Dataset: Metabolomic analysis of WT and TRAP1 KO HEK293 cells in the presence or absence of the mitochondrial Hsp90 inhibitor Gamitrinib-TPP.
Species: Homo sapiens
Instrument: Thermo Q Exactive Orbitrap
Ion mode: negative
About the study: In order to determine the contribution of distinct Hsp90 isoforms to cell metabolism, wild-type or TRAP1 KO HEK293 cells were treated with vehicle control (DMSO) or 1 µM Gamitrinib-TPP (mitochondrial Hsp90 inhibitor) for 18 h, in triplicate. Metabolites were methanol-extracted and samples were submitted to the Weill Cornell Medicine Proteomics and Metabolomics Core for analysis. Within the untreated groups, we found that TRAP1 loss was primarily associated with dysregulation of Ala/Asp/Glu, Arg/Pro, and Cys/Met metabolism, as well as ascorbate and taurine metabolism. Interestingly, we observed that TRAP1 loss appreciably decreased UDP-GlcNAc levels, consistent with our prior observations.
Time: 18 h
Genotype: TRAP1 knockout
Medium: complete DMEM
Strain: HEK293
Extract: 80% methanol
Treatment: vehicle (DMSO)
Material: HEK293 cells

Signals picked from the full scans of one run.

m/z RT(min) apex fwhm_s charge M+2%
168.028 11.66 1.0e6 18 1 -
166.018 11.66 9.5e5 13 - -
308.099 11.66 9.3e5 9 1 -
146.038 11.66 6.9e5 12 - -
469.126 11.66 3.3e5 14 - -
146.093 11.68 5.4e5 7 - -
130.087 11.68 4.8e5 13 - -
146.037 11.68 3.2e5 17 - -
337.063 11.70 3.6e5 13 - -
112.999 11.72 1.7e6 449 - -
320.011 11.72 5.7e5 15 1 -
83.025 11.74 5.0e5 444 - -
98.025 11.74 4.8e5 50 - -
301.065 11.77 9.0e5 10 1 -
218.067 11.77 7.3e5 16 1 -
127.015 11.80 9.2e5 23 - -
97.041 11.80 7.1e5 13 - -
92.025 11.80 5.3e5 39 - -
114.020 11.82 1.0e6 29 - -
112.986 11.82 7.3e5 13 - -
132.025 11.82 5.0e5 12 - -
147.050 11.84 1.3e6 8 - -
302.099 11.84 5.5e5 15 1 -
132.030 11.86 9.0e7 16 1 1
133.034 11.86 4.1e6 16 1 1
115.004 11.86 9.9e5 16 1 -
145.051 11.86 5.2e5 11 - -
88.040 11.88 1.1e6 17 1 -
287.050 11.88 1.1e6 11 - -
115.040 11.88 7.0e5 440 - -
305.996 11.88 5.5e5 15 - -
143.108 11.90 5.9e5 12 - -
214.033 11.90 4.2e5 13 - -
231.062 11.92 2.8e6 12 1 2
75.009 11.92 6.5e5 55 - -
110.985 11.92 3.8e5 17 - -
129.056 11.94 5.1e5 39 - -
161.046 11.96 1.3e6 7 - -
170.046 11.96 3.6e5 15 - -
188.056 11.98 2.1e7 12 1 1
261.073 11.98 2.3e6 12 1 -
367.105 12.00 4.0e5 14 1 -
273.038 12.02 1.4e6 13 1 2
145.051 12.02 7.1e5 15 - -
468.129 12.02 5.0e5 14 1 -
161.046 12.04 1.7e6 9 1 -
225.062 12.04 9.6e5 16 1 -
239.077 12.06 3.5e7 16 1 2
179.056 12.06 2.2e7 16 1 1
215.033 12.06 1.7e7 14 1 33
208.935 12.06 2.7e6 11 - -
210.932 12.06 1.1e6 11 - -
308.099 12.06 7.2e5 13 1 -
283.030 12.06 5.0e5 16 - -
156.991 12.06 4.3e5 473 - -
141.017 12.08 7.5e6 46 1 -
172.958 12.08 3.0e6 17 - -
112.986 12.08 7.2e5 22 - -
232.979 12.08 6.7e5 17 - -
173.958 12.08 3.3e5 17 1 -
223.020 12.11 4.3e5 18 1 -
156.030 12.15 3.6e5 6 - -
174.041 12.17 7.5e7 6 - -
155.002 12.21 4.6e6 439 1 2
171.007 12.21 8.5e5 17 1 -
127.015 12.24 9.8e5 81 - -
174.032 12.24 7.3e5 18 - -
278.026 12.24 4.3e5 10 - -
256.044 12.26 3.8e5 10 1 -
89.024 12.28 3.7e6 9 - -
101.024 12.28 8.3e5 13 - -
143.108 12.28 5.4e5 9 - -
371.071 12.28 3.9e5 8 1 -
78.959 12.28 3.4e5 5 - -
174.041 12.30 1.3e8 10 1 1
130.051 12.30 2.9e6 17 1 -
156.030 12.30 6.8e5 19 1 -
131.035 12.30 3.7e5 27 - -
114.020 12.32 1.6e6 26 - -
175.038 12.32 4.8e5 17 - -
174.047 12.34 8.1e5 16 - -
349.089 12.34 3.5e5 12 1 -
78.959 12.38 2.1e6 6 - -
221.060 12.40 6.2e6 18 1 4
92.025 12.40 5.3e5 140 - -
421.065 12.42 2.5e6 12 1 3
468.129 12.42 9.2e5 16 - -
143.108 12.42 5.4e5 7 - -
432.096 12.42 4.0e5 13 1 -
120.981 12.42 3.6e5 13 - -
210.029 12.44 3.0e7 15 1 1
192.018 12.44 2.9e6 15 1 -
232.010 12.44 1.5e6 18 1 -
443.046 12.44 5.7e5 15 1 -
632.106 12.44 5.6e5 12 1 5
130.087 12.44 4.3e5 364 - -
89.024 12.46 3.5e6 33 - -
344.039 12.46 4.0e5 10 1 -
97.041 12.48 6.4e5 47 - -
98.025 12.48 4.5e5 31 - -
426.022 12.52 1.9e6 19 1 2
607.081 12.54 1.9e6 15 1 -
288.006 12.54 8.0e5 11 - -
613.145 12.54 4.9e5 11 1 6
246.968 12.56 1.9e6 9 1 4
203.067 12.56 7.6e5 7 1 -
333.059 12.56 7.1e5 10 1 -
141.017 12.58 4.8e6 27 - -
168.991 12.58 2.2e6 12 1 4
302.534 12.58 1.5e6 13 1 -
324.945 12.58 9.9e5 9 1 6
174.947 12.58 9.6e5 5 - -
146.046 12.58 8.5e5 21 - -
167.997 12.58 4.7e5 10 - -
228.957 12.58 3.6e5 10 - -
383.113 12.61 4.6e5 11 1 -
628.062 12.61 3.8e5 9 1 -
606.077 12.63 9.5e6 14 - -
112.040 12.63 2.3e6 26 1 -
190.018 12.63 2.3e6 26 - -
252.924 12.63 1.4e6 5 - -
229.012 12.63 8.3e5 17 1 -
234.914 12.63 6.4e5 6 - -
330.902 12.63 4.2e5 5 - -
312.891 12.63 3.7e5 6 - -
96.970 12.65 1.0e7 12 - -
326.935 12.65 3.3e5 5 - -
254.913 12.67 3.4e6 6 - -
314.880 12.67 1.1e6 5 - -
394.846 12.67 3.9e5 6 - -
266.968 12.69 7.1e5 8 - -
326.989 12.71 5.6e5 11 1 -
147.030 12.73 8.7e5 17 1 -
117.019 12.75 3.1e6 15 1 -
129.056 12.75 5.1e5 408 - -
96.970 12.80 5.6e7 10 - -
194.946 12.80 5.6e7 22 1 2
176.936 12.80 1.9e7 22 1 2
292.924 12.80 1.4e7 22 1 3
78.959 12.80 3.4e6 11 - -
390.901 12.80 1.7e6 21 - -
216.928 12.80 1.2e6 53 - -
414.846 12.80 1.0e6 23 1 -
132.946 12.80 9.3e5 10 - -
610.805 12.80 6.5e5 19 - -
488.877 12.80 3.9e5 15 - -
174.947 12.82 3.5e6 61 - -
287.995 12.82 1.7e6 21 - -
512.823 12.82 1.6e6 22 1 4
178.973 12.82 1.6e6 57 - -
98.974 12.82 5.1e5 22 - -
412.882 12.84 1.1e6 39 - -
314.906 12.84 1.1e6 49 - -
194.939 12.84 4.2e5 19 - -
510.859 12.84 3.5e5 34 - -
196.895 12.86 5.2e5 34 - -
96.973 12.86 3.8e5 16 - -
132.946 12.88 7.9e5 17 - -
75.009 12.88 5.3e5 13 - -
259.022 12.90 1.8e6 21 - -
92.975 12.90 4.0e5 408 - -
135.945 12.93 9.4e5 21 - -
357.000 12.93 8.7e5 19 1 4
114.020 12.93 6.8e5 8 - -
137.941 12.95 3.5e5 35 - -
111.020 12.97 3.3e5 365 - -
135.945 12.99 8.2e5 16 - -
98.025 12.99 4.3e5 366 - -
143.108 13.01 5.5e5 36 - -
334.880 13.06 1.8e6 39 - -
394.846 13.12 4.1e5 25 - -
145.014 13.14 6.8e6 16 1 -
101.024 13.14 1.4e6 34 1 -
242.991 13.14 4.2e5 13 1 -
97.041 13.21 6.6e5 359 - -
406.076 13.23 5.0e5 13 1 -
308.099 13.25 1.0e6 14 1 -
89.024 13.27 3.4e6 22 - -
184.002 13.29 4.3e5 17 - -
230.991 13.34 7.0e5 17 - -
133.014 13.36 5.1e7 18 1 1
141.017 13.38 4.3e6 31 - -
134.018 13.38 2.4e6 18 1 1
101.024 13.38 8.0e5 105 - -
114.020 13.40 6.4e5 241 - -
272.948 13.40 3.8e5 20 - -
133.010 13.40 3.5e5 16 - -
115.004 13.43 2.6e6 18 1 -
168.991 13.43 7.0e5 18 - -
133.009 13.43 3.3e5 17 - -
316.954 13.47 4.2e5 20 1 -
236.988 13.49 4.9e5 19 - -
314.966 13.49 3.6e5 17 - -
119.035 13.51 4.1e6 494 - -
565.050 13.56 4.1e6 14 1 5
78.959 13.56 8.8e5 23 - -
293.486 13.56 4.7e5 17 2 -
259.022 13.58 3.3e6 16 1 2
357.000 13.58 9.5e5 16 1 -
625.955 13.58 3.3e5 18 1 -
505.989 13.60 6.9e6 17 1 3
426.023 13.60 1.1e6 17 - -
263.475 13.60 8.7e5 17 2 -
236.903 13.60 5.1e5 34 - -
217.003 13.60 4.0e5 26 1 -
96.970 13.62 8.5e6 9 - -
527.971 13.62 3.2e5 19 1 -
141.017 13.64 4.5e6 27 - -
254.914 13.68 3.9e6 36 - -
314.880 13.68 2.1e6 30 - -
374.847 13.68 5.2e5 26 1 9
402.995 13.71 2.1e6 16 1 -
137.941 13.71 4.1e5 57 - -
135.945 13.77 1.1e6 57 1 -
175.036 13.86 5.0e6 14 1 4
132.030 13.86 2.0e6 16 1 -
152.986 13.88 5.4e5 18 - -
330.902 13.90 1.3e6 43 - -
96.970 13.95 6.4e6 26 - -
174.947 13.95 6.4e6 48 - -
312.891 13.95 1.1e6 46 - -
246.062 13.95 5.6e5 21 - -
175.947 13.97 3.3e5 59 - -
272.000 13.99 7.1e5 18 1 5
252.924 14.01 3.4e6 46 - -
253.924 14.01 3.3e5 44 - -
338.067 14.03 4.3e5 13 1 -
305.069 14.08 1.9e6 13 2 -
146.046 14.08 3.5e5 46 - -
611.150 14.10 2.6e6 13 1 11
234.914 14.10 1.7e6 44 - -
262.963 14.14 7.5e5 20 - -
184.986 14.16 5.3e6 18 1 2
348.912 14.16 5.4e5 44 1 -
340.941 14.16 3.9e5 16 1 -
226.942 14.19 5.3e5 16 - -
141.017 14.23 4.6e6 10 - -
89.024 14.25 3.2e6 9 - -
440.133 14.25 5.1e5 16 1 -
236.024 14.27 3.3e5 14 1 -
489.077 14.32 4.7e5 13 1 -
96.970 14.34 4.7e6 16 - -
275.089 14.34 3.9e5 16 1 -
303.084 14.38 1.6e7 14 1 2
401.061 14.38 3.1e6 14 1 3
285.073 14.38 2.9e6 14 1 2
461.028 14.38 5.3e5 14 1 -
443.017 14.38 5.1e5 14 1 18
607.178 14.38 4.3e5 10 1 8
172.958 14.40 1.5e6 52 - -
141.017 14.43 4.7e6 10 - -
174.947 14.47 3.6e6 11 - -
141.017 14.49 4.9e6 26 - -
261.073 14.49 3.2e6 11 1 2
168.981 14.49 7.7e5 17 - -
96.960 14.51 2.7e6 5 - -
247.057 14.54 1.1e6 12 1 -
96.970 14.56 4.0e6 43 - -
401.051 14.56 5.3e5 11 1 -
88.988 14.62 1.3e6 25 - -
216.919 14.67 3.6e5 17 - -
174.938 14.69 3.5e6 9 - -
166.975 14.69 3.1e6 17 1 -
270.926 14.69 2.3e6 22 - -
252.915 14.69 1.2e6 20 - -
244.953 14.69 1.1e6 18 1 4
348.903 14.69 8.4e5 24 1 -
216.910 14.69 5.7e5 12 - -
96.960 14.71 1.1e7 12 1 4
194.928 14.71 5.7e6 11 - -
89.025 14.71 3.2e6 25 - -
264.943 14.71 2.4e6 12 1 5
78.959 14.71 7.3e5 21 - -
196.923 14.71 4.9e5 11 - -
176.927 14.71 3.3e5 9 - -
194.937 14.73 1.0e6 16 - -
402.995 14.78 5.3e5 17 1 -
482.962 14.80 1.8e6 16 1 4
138.971 14.89 7.9e5 20 - -
135.945 14.89 5.4e5 16 - -
174.947 14.93 4.3e6 84 - -
252.924 14.93 2.2e6 18 - -
234.914 14.93 1.1e6 18 - -
312.891 14.93 6.4e5 16 - -
89.025 15.02 3.1e6 14 - -
372.971 15.06 7.6e5 26 1 -
294.994 15.11 5.9e5 53 1 4
481.978 15.11 4.3e5 21 1 -
141.017 15.13 5.1e6 20 - -
191.020 15.17 4.1e7 28 1 1
87.009 15.19 1.3e6 446 - -
111.009 15.19 1.1e6 28 1 -
129.020 15.21 5.9e5 22 1 -
173.009 15.24 1.5e6 18 1 -
338.989 15.28 7.1e5 37 - -
96.970 15.32 3.2e6 8 - -
89.025 15.35 3.1e6 9 - -
96.970 15.39 3.0e6 134 - -
94.981 15.48 5.0e5 357 - -
141.017 15.50 5.0e6 20 - -
330.902 15.54 7.4e5 59 - -
422.088 15.57 5.8e5 16 1 -
141.017 15.59 5.1e6 5 - -
89.024 15.59 3.2e6 7 - -
304.079 15.61 9.8e5 14 1 -
141.017 15.67 5.2e6 11 - -
135.945 15.76 5.2e5 58 1 40
348.912 15.87 3.4e5 59 - -
141.017 15.96 5.4e6 12 - -
89.025 15.98 3.2e6 8 - -
166.994 16.09 9.5e5 84 - -
204.034 16.25 5.0e5 24 - -
248.024 16.27 1.2e6 22 1 5
145.098 16.44 4.0e6 26 1 -
227.102 16.44 4.3e5 29 1 -
89.025 16.49 3.3e6 13 - -
319.064 16.51 9.8e5 32 1 -
154.948 16.60 3.6e5 76 - -
89.025 16.66 3.2e6 5 - -
141.017 16.69 5.6e6 72 - -
89.025 16.71 3.2e6 9 - -
154.948 16.71 3.6e5 10 - -
89.025 16.82 3.2e6 5 - -
208.935 16.84 1.2e6 84 - -
101.024 16.84 7.5e5 137 - -
210.932 16.84 4.9e5 76 - -
89.025 16.88 3.3e6 13 - -
255.108 16.97 3.6e5 27 1 -
173.104 16.99 2.6e6 27 1 -
89.025 17.27 2.9e6 11 - -
272.884 17.36 2.5e6 41 - -
166.994 17.36 9.6e5 46 - -
116.929 17.40 3.0e6 38 - -
117.929 17.40 3.3e5 35 - -
320.063 17.43 1.2e7 17 1 2
194.906 17.43 1.1e7 39 - -
89.025 17.43 3.2e6 13 - -
302.052 17.43 3.0e6 18 1 2
342.045 17.43 6.8e5 16 1 3
192.912 17.43 5.8e5 37 - -
195.906 17.45 1.8e6 39 - -
196.904 17.45 5.0e5 28 - -
350.861 17.45 3.6e5 42 - -
273.883 17.51 5.0e5 31 1 8
112.986 17.56 6.1e5 234 1 -
141.017 17.58 6.0e6 24 - -
89.025 17.84 2.9e6 12 - -
127.015 18.00 9.6e5 286 - -
154.948 18.00 3.5e5 32 - -
101.024 18.02 7.2e5 42 - -
234.914 18.02 4.1e5 83 - -
166.994 18.09 9.4e5 60 - -
89.025 18.55 3.4e6 15 - -
127.015 18.55 9.1e5 56 - -
114.020 18.55 6.2e5 98 - -
89.025 18.61 3.2e6 8 - -
406.903 18.64 6.5e5 121 - -
75.009 18.66 6.1e5 366 - -
89.025 18.79 3.1e6 7 - -
135.945 18.81 5.1e5 83 - -
221.025 18.88 9.3e5 154 - -
154.948 18.88 3.7e5 16 - -
99.006 18.90 4.8e5 94 - -
179.014 18.92 8.0e5 158 1 18
232.979 18.97 1.0e6 213 - -
232.925 18.97 6.4e5 90 - -
141.017 20.75 1.2e6 5 1 -
146.966 20.75 4.6e5 4 - -
133.014 20.80 8.3e5 7 1 1
117.020 20.80 8.0e5 7 1 1
75.009 20.82 5.1e5 7 1 -
98.025 20.82 4.0e5 7 - -
172.958 20.89 3.3e5 7 - -
117.020 21.03 3.7e5 11 - -
384.972 21.05 5.2e5 12 - -
172.958 21.05 4.2e5 8 - -
155.002 21.10 4.7e5 5 - -
98.025 21.10 4.0e5 12 - -
96.970 21.10 3.6e5 5 - -
94.981 21.10 3.3e5 5 - -
141.017 21.42 3.7e5 7 - -
83.025 21.44 6.6e5 5 - -
98.025 21.46 2.3e6 5 1 1
75.009 21.46 1.7e6 5 1 -
106.041 21.46 7.3e5 5 - -
85.004 21.46 6.6e5 5 - -
117.019 21.46 6.3e5 7 - -
99.020 21.46 6.2e5 4 1 10
92.025 21.46 6.2e5 4 - -
97.041 21.46 5.3e5 5 - -
126.965 21.46 5.3e5 7 - -
72.993 21.46 4.9e5 7 - -
111.020 21.46 4.7e5 5 - -
114.020 21.46 4.6e5 7 - -
109.041 21.46 4.6e5 5 - -
107.025 21.46 4.5e5 5 1 -
155.002 21.46 4.5e5 5 - -
95.025 21.46 4.4e5 5 - -
84.009 21.46 4.4e5 4 - -
113.036 21.46 4.3e5 5 1 -
